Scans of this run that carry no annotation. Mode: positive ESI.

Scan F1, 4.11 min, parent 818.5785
622.0282(2) 568.4321(7) 567.4311(29) 566.4258(56) 455.3444(5) 454.3409(23) 453.3385(82) 368.2502(5) 341.2550(12) 340.2495(55) 258.2007(2) 256.1631(5) 255.1569(34) 228.1620(2) 227.1596(23) 197.1186(5) 196.1142(32) 143.0668(12) 142.0634(100) 114.0649(27) 86.0662(5)

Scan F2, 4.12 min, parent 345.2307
345.2319(100) 188.9940(24) 186.9035(24) 184.9263(36)

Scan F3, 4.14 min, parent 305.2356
201.1456(88) 185.1142(25) 173.1134(42) 171.0961(33) 161.1098(43) 159.0953(90) 157.0806(30) 149.1097(34) 147.0936(100) 145.0781(88) 143.0623(32) 135.0923(32) 133.0768(31) 131.0593(24) 121.0765(24) 119.0600(62) 109.0748(21) 107.0583(53) 105.0432(74) 95.0569(22) 93.0407(23) 81.0397(29)

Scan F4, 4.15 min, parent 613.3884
613.3887(68) 521.3218(11) 313.1692(22) 299.1908(7) 287.1538(6) 285.1716(11) 261.1356(10) 221.1360(22) 207.1204(10) 203.1249(9) 195.0977(7) 189.1101(8) 183.0945(7) 171.0977(7) 168.0890(14) 167.0856(100) 165.0700(15) 157.0796(7) 151.0535(8) 149.0736(9) 145.0775(7) 121.0756(23)

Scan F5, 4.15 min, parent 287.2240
201.1456(50) 199.1315(15) 173.1129(20) 171.0976(20) 159.0953(86) 157.0777(28) 148.0996(14) 147.0936(82) 145.0783(54) 142.0542(15) 133.0779(33) 131.0612(27) 121.0759(25) 119.0601(100) 117.0431(16) 109.0741(21) 107.0579(31) 105.0427(88) 95.0570(19) 93.0415(25) 91.0251(22) 81.0385(17)

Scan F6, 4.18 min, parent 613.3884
613.3872(45) 523.3355(23) 521.3315(14) 313.1700(20) 298.1808(14) 289.1664(16) 287.1886(12) 286.1774(20) 261.1380(15) 234.1490(12) 233.1335(14) 225.1121(11) 221.1369(30) 203.1268(24) 201.1083(14) 189.1073(14) 183.0987(13) 171.0952(13) 167.0865(100) 165.0692(28) 149.0738(11) 121.0753(41)

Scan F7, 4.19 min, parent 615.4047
615.4031(100) 613.3850(18) 524.3450(10) 523.3413(18) 379.2515(7) 378.2495(9) 289.1701(8) 286.1819(9) 285.1719(8) 272.1624(8) 221.1357(22) 207.1203(10) 203.1248(18) 197.1137(8) 167.0869(55) 165.0706(19) 161.0762(9) 159.0948(8) 159.0568(8) 151.0540(10) 145.0788(13) 121.0766(27)

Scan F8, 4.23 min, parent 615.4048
615.4034(100) 613.3845(15) 523.3392(32) 377.2371(9) 289.1724(14) 287.1772(13) 286.1794(14) 285.1716(12) 225.1438(9) 221.1369(39) 207.1166(13) 203.1252(19) 175.0908(10) 168.0909(10) 167.0853(83) 165.0716(18) 161.0763(9) 159.0948(12) 149.0731(14) 147.0936(13) 121.0752(29) 119.0599(13)

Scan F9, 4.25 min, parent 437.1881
437.1860(100) 435.2695(11) 303.1131(7) 270.8954(5) 196.9243(8) 188.9002(6)

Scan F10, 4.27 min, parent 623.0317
623.0316(100) 558.0154(27) 541.0070(8) 540.0035(80) 478.9823(3) 477.9849(33) 475.9900(18) 457.9783(4) 455.9834(15) 415.9660(12) 413.9688(11) 395.9609(4) 393.9631(16) 353.9477(4) 351.9503(8) 333.9399(4) 331.9442(8) 291.9258(3) 290.9147(3) 289.9309(7) 125.9662(3)

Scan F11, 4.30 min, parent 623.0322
623.0323(100) 558.0143(26) 541.0070(10) 540.0040(84) 477.9850(29) 475.9886(19) 457.9779(6) 455.9829(15) 415.9664(11) 413.9715(12) 393.9634(19) 351.9509(8) 331.9439(9) 290.9149(4) 289.9318(5)

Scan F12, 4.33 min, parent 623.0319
623.0320(100) 558.0153(26) 541.0065(10) 540.0036(85) 478.9822(4) 477.9854(33) 475.9890(19) 457.9783(5) 455.9834(16) 415.9670(12) 413.9716(11) 393.9630(20) 353.9454(4) 351.9527(7) 333.9387(4) 331.9438(9) 290.9154(4) 289.9316(6) 269.9237(4)

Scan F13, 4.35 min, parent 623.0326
623.0321(100) 558.0156(27) 541.0065(9) 540.0041(84) 478.9814(4) 477.9854(33) 475.9890(18) 457.9803(4) 455.9832(16) 415.9666(10) 413.9704(11) 395.9583(4) 393.9641(19) 353.9480(4) 351.9511(5) 331.9437(10) 289.9312(5) 269.9242(4)

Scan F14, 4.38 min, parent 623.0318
623.0317(100) 558.0147(28) 541.0067(10) 540.0039(81) 478.9807(4) 477.9858(31) 475.9893(18) 457.9792(6) 455.9830(17) 415.9668(10) 413.9708(10) 395.9587(3) 393.9633(17) 373.9575(4) 353.9468(4) 351.9509(8) 333.9419(4) 331.9435(10) 291.9277(4) 290.9149(4) 289.9315(6)

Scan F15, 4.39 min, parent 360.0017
357.1905(81) 288.9585(65) 224.9275(85) 188.8976(100) 178.8691(65)

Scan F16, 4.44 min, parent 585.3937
585.3915(100) 558.0173(14) 493.3265(56) 313.2065(17) 299.1862(15) 287.1886(15) 286.1771(24) 285.1719(29) 221.1373(37) 211.0928(18) 209.1162(15) 207.1198(14) 203.1249(44) 193.0839(17) 183.0983(17) 169.0801(14) 167.0849(25) 165.0703(30) 157.0809(18) 149.0746(15) 145.0788(25) 105.0424(16)

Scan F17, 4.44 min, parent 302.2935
302.2935(100) 284.2853(8) 199.1341(3) 183.0951(8) 175.0936(6) 173.0752(5) 171.0983(3) 166.9621(3) 151.0507(7) 148.9905(5) 145.0780(6) 143.0630(4) 133.0780(7) 129.0463(5) 120.8518(3) 119.0597(6) 117.0441(3) 109.0746(4) 106.0590(12) 88.0463(9) 87.9485(3) 70.0325(3)

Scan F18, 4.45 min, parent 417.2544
417.2523(100) 375.2113(16) 331.2041(4) 224.9246(4) 173.1112(4) 160.9042(3) 119.0608(9) 95.0565(6)

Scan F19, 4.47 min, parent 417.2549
417.2546(100) 415.2046(4) 379.9792(3) 375.2061(16) 344.8736(3) 232.9149(3) 135.9893(3) 119.0574(4)

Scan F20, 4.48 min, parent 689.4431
424.2838(15) 423.2845(100) 422.2747(39) 343.2195(22) 287.1880(13) 251.1494(15) 221.1361(67) 207.1195(14) 203.1236(35) 190.1118(19) 189.1091(68) 171.0970(15) 165.1063(21) 165.0689(18) 163.0914(12) 149.0725(12) 147.0959(26) 145.0765(24) 137.0722(14) 123.0919(24) 123.0538(13) 121.0736(13)

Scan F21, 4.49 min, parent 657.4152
657.4161(100) 566.3586(8) 565.3514(21) 378.2475(11) 287.1835(11) 286.1783(20) 285.1705(9) 237.1469(8) 234.1448(7) 221.1350(21) 215.1299(9) 203.1264(9) 197.1138(15) 183.0976(11) 171.0955(8) 166.0739(7) 165.0695(16) 163.0906(8) 157.0788(9) 149.0727(10) 147.0563(7) 121.0749(7)

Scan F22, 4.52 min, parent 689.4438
424.2889(19) 423.2816(87) 422.2755(31) 343.2173(20) 287.1875(12) 251.1511(17) 221.1374(100) 215.1275(12) 207.1220(27) 203.1243(32) 189.1087(67) 183.0974(21) 171.0974(17) 165.1070(26) 165.0717(35) 149.0725(15) 147.0938(32) 145.0780(20) 137.0727(25) 131.0628(21) 123.0918(27) 107.0582(19)

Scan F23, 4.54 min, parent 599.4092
599.4091(100) 508.3461(37) 507.3434(94) 281.1777(19) 233.1373(52) 221.1368(62) 209.1151(18) 207.1193(17) 203.1251(40) 197.1139(21) 183.0972(20) 171.0966(25) 167.0855(23) 165.0698(44) 159.0952(19) 157.0794(25) 151.0527(18) 145.0780(23) 143.0624(19) 133.0768(18) 121.0756(25) 119.0596(16)

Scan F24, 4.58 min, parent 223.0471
210.9938(8) 209.9970(15) 208.9941(100) 208.0119(8) 207.0146(92) 196.9920(3) 196.9589(6) 194.9776(7) 192.9783(5) 191.9802(6) 190.9825(80) 189.0027(6) 178.9427(3) 176.9618(3) 169.0135(10) 162.9501(5) 151.0037(9) 130.9776(4) 84.9282(4) 74.9444(3) 73.0158(13)

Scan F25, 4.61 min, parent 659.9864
658.4205(51) 657.4169(100) 566.3591(13) 565.3537(20) 378.2465(10) 287.1861(9) 286.1811(24) 285.1768(7) 221.1372(26) 215.1255(10) 207.1209(9) 203.1251(26) 197.1128(17) 195.0997(9) 169.0793(14) 165.0696(24) 163.0891(8) 157.0790(10) 151.0526(11) 149.0726(25) 133.0777(9) 121.0761(12)

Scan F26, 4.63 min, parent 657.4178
657.4167(100) 566.3497(15) 565.3522(29) 378.2446(16) 377.2361(14) 299.1914(10) 293.1768(10) 287.1874(11) 286.1785(28) 285.1732(16) 281.1786(10) 221.1374(20) 211.1317(10) 203.1247(13) 197.1134(12) 177.1090(11) 165.0699(30) 163.0891(14) 157.0805(12) 149.0727(26) 145.0791(11) 121.0767(10)

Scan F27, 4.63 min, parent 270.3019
270.3022(100) 230.1287(1) 226.2409(1) 224.9228(1) 212.9275(1) 187.2034(2) 186.2021(25) 184.1866(2) 170.9469(1) 158.9051(1) 157.0781(1) 142.0545(1) 136.9492(1) 133.9463(1) 102.0995(3) 98.9609(1)

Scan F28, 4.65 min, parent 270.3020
270.3026(100) 187.2072(2) 186.2024(38) 184.1862(3) 114.1009(1) 102.1000(3)

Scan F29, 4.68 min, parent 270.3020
270.3018(100) 233.0833(1) 188.2088(1) 187.2078(4) 186.2024(31) 184.1864(1) 178.9122(1) 160.9015(1) 157.0762(1) 136.9830(1) 132.9033(1) 105.0432(1) 102.0999(3) 84.9290(2)

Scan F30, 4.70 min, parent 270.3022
270.3024(100) 230.1280(1) 206.9144(1) 200.8418(1) 187.2080(5) 186.2028(33) 184.1878(4) 160.9040(2) 158.9064(2) 132.9037(2) 130.9746(2) 117.9734(2) 102.0996(4) 97.9632(1) 84.9300(3)

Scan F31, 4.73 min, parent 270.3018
270.3031(100) 225.0281(2) 192.8892(2) 187.2056(3) 186.2014(48) 170.9382(3) 159.0934(2) 128.0363(2) 107.0591(4) 102.1027(4) 97.9644(4)

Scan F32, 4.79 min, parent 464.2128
464.2132(71) 429.2340(3) 428.2462(4) 410.2223(9) 388.2386(8) 370.0995(2) 251.1652(15) 250.1627(100) 239.0095(17) 238.0150(6) 237.0136(40) 219.0470(4) 218.0603(2) 201.0369(3) 200.0533(6) 180.0820(3) 178.0627(5)

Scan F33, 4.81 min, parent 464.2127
464.2138(48) 428.2399(10) 410.2247(7) 388.2345(6) 352.3601(6) 312.1889(6) 286.1660(6) 252.1741(6) 251.1668(22) 250.1625(100) 237.0133(31) 233.1410(7) 200.0497(7) 194.9218(6) 188.8982(5) 131.0612(10)

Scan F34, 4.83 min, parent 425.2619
255.1224(9) 227.1272(15) 209.1139(9) 199.0950(6) 197.0753(6) 194.0900(10) 173.0739(10) 172.0664(11) 159.0958(6) 159.0582(29) 157.0775(13) 147.0579(13) 145.0784(15) 143.0649(11) 137.0718(7) 135.0563(14) 121.0397(6) 119.0606(24) 110.0784(8) 109.0743(100) 105.0430(12) 95.0207(7)

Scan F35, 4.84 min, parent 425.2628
237.1103(11) 227.1239(6) 222.0879(6) 194.0922(9) 182.0904(6) 179.0643(8) 178.0665(7) 160.0604(8) 159.0595(20) 157.0798(9) 147.0539(7) 145.0784(16) 143.0603(8) 137.0711(7) 135.0563(24) 133.0773(6) 119.0607(26) 109.0746(100) 107.0578(6) 105.0432(16) 95.0216(8) 91.0260(11)

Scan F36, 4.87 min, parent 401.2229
401.2218(33) 399.2076(5) 384.2175(31) 383.2099(100) 323.1865(24) 283.1935(15) 255.1979(4) 247.9222(5) 243.1563(7) 227.1649(5) 227.1333(5) 185.1134(8) 171.0979(7) 157.0848(5) 145.0729(5) 143.0623(6) 107.0571(5)

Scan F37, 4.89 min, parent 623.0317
623.0316(100) 558.0151(29) 541.0049(9) 540.0040(85) 477.9857(31) 475.9888(17) 457.9800(5) 455.9823(16) 415.9665(11) 413.9715(12) 393.9643(19) 351.9509(7) 333.9399(4) 331.9440(11) 291.9277(4) 289.9310(6) 269.9237(4)

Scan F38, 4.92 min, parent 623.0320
623.0317(100) 558.0160(27) 541.0062(9) 540.0046(86) 477.9851(31) 475.9893(19) 457.9774(6) 455.9831(18) 415.9675(11) 413.9698(10) 393.9631(20) 353.9471(5) 351.9511(7) 331.9441(9) 290.9152(4) 289.9311(5)

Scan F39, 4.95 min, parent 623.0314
623.0317(100) 558.0151(28) 541.0068(10) 540.0037(79) 477.9849(31) 475.9903(18) 457.9774(5) 455.9820(13) 415.9673(11) 413.9716(10) 393.9639(18) 351.9513(6) 331.9442(9) 290.9161(4) 289.9308(5)

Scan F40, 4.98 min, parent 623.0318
623.0314(100) 558.0145(27) 541.0067(9) 540.0042(86) 477.9857(32) 475.9896(18) 457.9791(5) 455.9829(18) 415.9655(12) 413.9705(14) 395.9586(4) 393.9642(19) 373.9577(5) 353.9460(4) 351.9520(8) 331.9440(12) 290.9152(4) 289.9304(6) 269.9250(4)

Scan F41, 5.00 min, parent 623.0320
623.0322(100) 558.0161(27) 541.0068(9) 540.0040(81) 477.9859(30) 475.9907(17) 457.9789(4) 455.9832(15) 415.9658(10) 413.9704(10) 393.9628(17) 353.9438(4) 351.9502(7) 331.9432(9) 289.9305(5) 269.9229(4) 125.9666(4)

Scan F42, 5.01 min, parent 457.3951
457.3956(100) 439.3792(1) 399.3227(9) 398.3184(33) 381.3088(5) 380.3078(17) 354.3260(3) 336.3154(2) 282.2710(1) 265.2404(2) 175.1234(1) 163.1272(2) 158.0598(23) 142.0268(2) 121.0731(1) 116.0446(38) 114.0668(1) 114.0288(1) 112.0507(4) 98.0316(2) 88.0461(4) 70.0341(3)

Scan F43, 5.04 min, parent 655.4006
655.4007(100) 563.3267(11) 521.3190(8) 387.2218(8) 355.1818(17) 336.2392(7) 299.1926(9) 298.1812(10) 295.1535(8) 286.1831(8) 269.1379(11) 245.1389(6) 243.1243(26) 222.1408(9) 221.1378(16) 203.1235(8) 197.1141(8) 165.0702(14) 150.0768(12) 149.0738(97) 135.0555(8) 121.0744(9)

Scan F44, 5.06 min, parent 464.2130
251.1663(17) 250.1633(100) 239.0096(19) 238.0172(7) 237.0134(52)

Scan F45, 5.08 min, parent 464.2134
462.2889(6) 442.1880(4) 437.1876(5) 419.1731(5) 353.1249(4) 281.0392(3) 262.9090(3) 257.0228(3) 251.1648(10) 250.1627(100) 239.0111(16) 238.0183(7) 237.0136(66) 194.9211(5) 162.9000(6)

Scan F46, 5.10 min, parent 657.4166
657.4134(74) 655.3982(99) 565.3466(14) 563.3318(12) 501.2934(15) 377.2421(11) 359.2273(9) 331.1791(37) 285.1721(11) 267.1609(10) 255.1604(8) 223.0934(11) 221.1340(14) 207.1215(10) 203.1270(15) 185.1136(8) 165.0708(22) 151.0544(10) 149.0728(100) 143.0606(11) 135.0968(10) 107.0593(10)

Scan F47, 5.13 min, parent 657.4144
657.4047(22) 655.3972(100) 622.0282(7) 566.3486(7) 565.3444(7) 501.2990(12) 487.1593(6) 341.2072(8) 285.1663(5) 273.1418(6) 221.1387(14) 211.1307(5) 207.1221(6) 203.1265(7) 171.0968(8) 165.0716(12) 157.0811(8) 151.0525(7) 149.0729(36) 145.0448(6) 135.0943(7) 105.0423(6)

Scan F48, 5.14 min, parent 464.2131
464.2130(32) 410.2223(5) 388.2360(4) 251.1662(14) 250.1630(100) 239.0107(13) 238.0173(4) 237.0132(47) 151.0532(2)

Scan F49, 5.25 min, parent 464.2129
464.2147(4) 251.1658(17) 250.1635(100) 240.0147(2) 239.0112(15) 238.0172(9) 237.0135(57)

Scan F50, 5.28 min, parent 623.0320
623.0315(100) 558.0149(26) 541.0060(10) 540.0032(77) 478.9850(4) 477.9848(28) 475.9896(17) 457.9764(5) 455.9831(14) 415.9662(11) 413.9700(10) 393.9636(14) 353.9456(4) 351.9515(7) 331.9438(8) 289.9310(5)

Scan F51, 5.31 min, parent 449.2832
449.2815(100) 447.3808(18) 447.2742(3) 446.3773(36) 385.1728(7) 378.4397(3) 337.1437(2) 269.0757(2) 255.1579(2) 173.0750(2) 171.0952(3) 169.0779(2) 148.9888(2) 145.0448(2) 135.0559(2) 127.0118(2) 121.9952(2) 93.0392(3)

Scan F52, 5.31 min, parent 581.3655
581.3672(100) 575.1293(3) 553.1235(3) 385.1749(23) 365.1945(4) 249.1440(3) 239.0849(3)

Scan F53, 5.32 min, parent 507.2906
507.2907(100) 489.2160(12) 456.2009(9) 455.1897(12) 454.2000(7) 453.2041(23) 452.2017(11) 451.2001(51) 437.1800(5) 436.1805(11) 435.1866(37) 434.1886(18) 433.1861(71) 419.1684(5) 417.1809(16) 416.1827(13) 415.1756(29) 398.1718(11) 397.1642(17) 381.1583(6) 380.1568(10) 379.1558(18)

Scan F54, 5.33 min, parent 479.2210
475.2182(9) 474.2158(12) 472.1779(13) 454.1633(9) 452.2045(16) 451.1995(70) 450.1611(6) 449.1631(31) 435.1941(7) 434.1895(20) 433.1873(100) 431.1531(7) 416.1783(9) 415.1777(23) 411.1184(9) 398.1637(7) 397.1643(20) 395.2070(15) 395.1329(8) 393.1148(8) 380.1599(6) 379.1556(21)

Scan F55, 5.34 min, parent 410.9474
332.0250(55) 330.0263(37) 318.9965(22) 316.9999(60) 315.0041(39) 221.0900(22) 215.1267(40) 213.1112(40) 199.0928(37) 186.9746(47) 186.1183(29) 185.1129(100) 184.9773(60) 172.1031(29) 171.0973(68) 157.0795(31) 145.0785(40) 143.0609(26) 122.9370(66) 120.9391(80) 106.0500(63) 105.0433(52)

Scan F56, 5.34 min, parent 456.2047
456.2052(7) 451.1979(61) 433.1869(100) 424.1869(12) 419.1848(9) 417.2057(5) 416.6947(5) 416.1974(5) 415.1757(36) 406.6701(4) 403.1833(7) 397.1675(22) 387.1731(9) 386.1761(16) 385.1734(35) 379.1573(25) 339.1762(9) 311.1920(9) 181.0854(5) 177.9975(8) 169.1571(5) 159.0969(6)

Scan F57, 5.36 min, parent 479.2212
475.2175(7) 474.2153(15) 472.1816(15) 454.1666(10) 453.1935(6) 452.2026(27) 451.1996(65) 450.1651(10) 449.1626(30) 436.1849(7) 434.1929(20) 433.1892(100) 431.1492(9) 416.1753(8) 415.1745(29) 411.1245(14) 398.1679(11) 397.1651(17) 395.2077(10) 395.1241(6) 380.1623(8) 379.1538(21)

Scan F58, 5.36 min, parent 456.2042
451.1991(66) 433.1873(100) 424.1864(5) 417.1826(6) 416.1949(8) 415.1774(36) 399.2003(12) 397.1660(35) 387.1740(11) 386.1743(14) 385.1731(25) 379.1519(22) 295.0048(9) 197.1158(5) 177.9936(14) 105.0411(6)

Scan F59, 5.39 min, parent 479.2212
477.2865(6) 474.2153(13) 472.1803(9) 456.1967(6) 453.1964(6) 452.2019(21) 451.1991(65) 450.1648(11) 449.1620(26) 434.1905(25) 433.1867(100) 431.1490(13) 417.1838(6) 416.1779(11) 415.1767(36) 411.1241(19) 409.1082(10) 398.1675(9) 397.1665(26) 395.2089(14) 395.1240(9) 379.1556(19)

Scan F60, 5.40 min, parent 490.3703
490.3693(100) 471.2538(7) 465.1520(10) 447.1182(5) 441.2296(6) 436.2295(6) 434.1809(6) 431.2141(11) 419.2158(8) 418.2118(7) 417.2107(7) 415.1707(7) 413.2025(7) 395.2012(9) 359.1863(5) 313.2632(13) 239.2225(5) 213.1427(6) 132.0772(19) 105.0838(6) 104.0792(29) 83.0518(5)

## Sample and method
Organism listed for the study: Rivulariaceae
Mass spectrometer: maXis
Method: C18 reversed phase LC-MS/MS, maXis Q-TOF, ESI
Title: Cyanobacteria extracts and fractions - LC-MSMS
